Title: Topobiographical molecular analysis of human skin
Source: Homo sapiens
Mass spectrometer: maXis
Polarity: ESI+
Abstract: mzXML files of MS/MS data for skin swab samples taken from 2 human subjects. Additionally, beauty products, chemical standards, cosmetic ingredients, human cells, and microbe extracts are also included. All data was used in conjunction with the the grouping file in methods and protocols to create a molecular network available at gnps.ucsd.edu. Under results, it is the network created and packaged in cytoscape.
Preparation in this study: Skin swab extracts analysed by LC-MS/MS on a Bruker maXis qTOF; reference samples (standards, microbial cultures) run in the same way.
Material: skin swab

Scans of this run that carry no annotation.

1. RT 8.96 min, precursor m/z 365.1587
# > 20 %
107.966 158.965 195.064 243.098 281.077 329.050 363.214

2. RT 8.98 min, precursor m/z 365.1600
# > 20 %
142.982 148.115 243.094 244.103 257.076 283.060 300.038 363.227

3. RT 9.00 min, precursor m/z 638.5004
# > 20 %
115.112 269.721 626.984 627.474 635.487 635.991 636.489
# 5–20 %
117.090 133.087 135.003 173.153 175.129 232.204 233.171 247.236 425.318 627.803 627.976 628.485 629.451 629.956 636.988

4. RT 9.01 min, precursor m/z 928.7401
# > 20 %
227.200
# 5–20 %
100.055 117.092 118.094 175.132 223.068 227.037 228.210 255.231 283.266 283.301 328.729 423.826 505.840 574.745 919.121 925.013 925.695 926.636 926.691 927.117 927.219

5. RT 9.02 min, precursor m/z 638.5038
# > 20 %
173.153 626.976 627.479 635.492 635.993 636.494 636.994
# 5–20 %
108.083 115.112 116.115 231.195 255.149 259.162 269.719 270.705 350.240 429.285 601.435 629.442 629.562 634.416 636.559

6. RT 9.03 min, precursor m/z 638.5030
# > 20 %
635.489 635.991 636.491
# 5–20 %
115.112 173.154 269.720 626.975 627.473 627.986 629.452 629.950 636.995
# ≤ 5 %
117.092 231.195 233.172 255.244 272.196 299.233 347.282 630.448 630.960 635.428

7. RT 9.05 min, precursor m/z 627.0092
# > 20 %
117.092 173.153 174.155 175.133 231.196 233.174 269.721 270.222 272.200 289.240 298.741 301.214 327.757 328.265 356.786 619.110 624.542 624.796 625.425 625.475
# 5–20 %
214.159 624.153

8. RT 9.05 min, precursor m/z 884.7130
# > 20 %
227.202 228.204 255.229
# 5–20 %
109.101 119.090 177.107 198.153 216.841 221.136 231.169 261.138 283.268 287.708 334.897 383.324 507.277 687.736 692.468 793.576 880.142 882.604 883.113

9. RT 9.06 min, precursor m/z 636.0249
# > 20 %
115.112 117.090 173.154 231.196 233.174 298.739 626.974 627.478 627.981 629.452
# 5–20 %
118.090 174.157 175.133 241.200 269.720 289.238 291.213 301.223 327.766 628.481 629.954 630.458

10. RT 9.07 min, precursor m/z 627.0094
# > 20 %
115.111 173.154 231.195 269.720 330.238
# 5–20 %
116.116 174.156 214.155 232.199 233.175 241.202 243.176 272.197 272.696 289.240 298.742 301.217 327.763 356.775 357.280 625.131 625.452

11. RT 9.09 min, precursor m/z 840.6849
# > 20 %
227.200
# 5–20 %
173.154 199.170 228.205 284.265 832.543 838.590
# ≤ 5 %
115.114 117.087 215.149 224.183 298.103 379.294 398.290 423.790 474.656 532.387 640.952 645.425 836.578 837.069 839.077

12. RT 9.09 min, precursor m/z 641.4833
# > 20 %
637.968 638.469 638.969 639.472
# 5–20 %
173.154 629.451 629.957 639.970
# ≤ 5 %
115.112 117.090 214.158 243.176 630.454 630.966 638.403
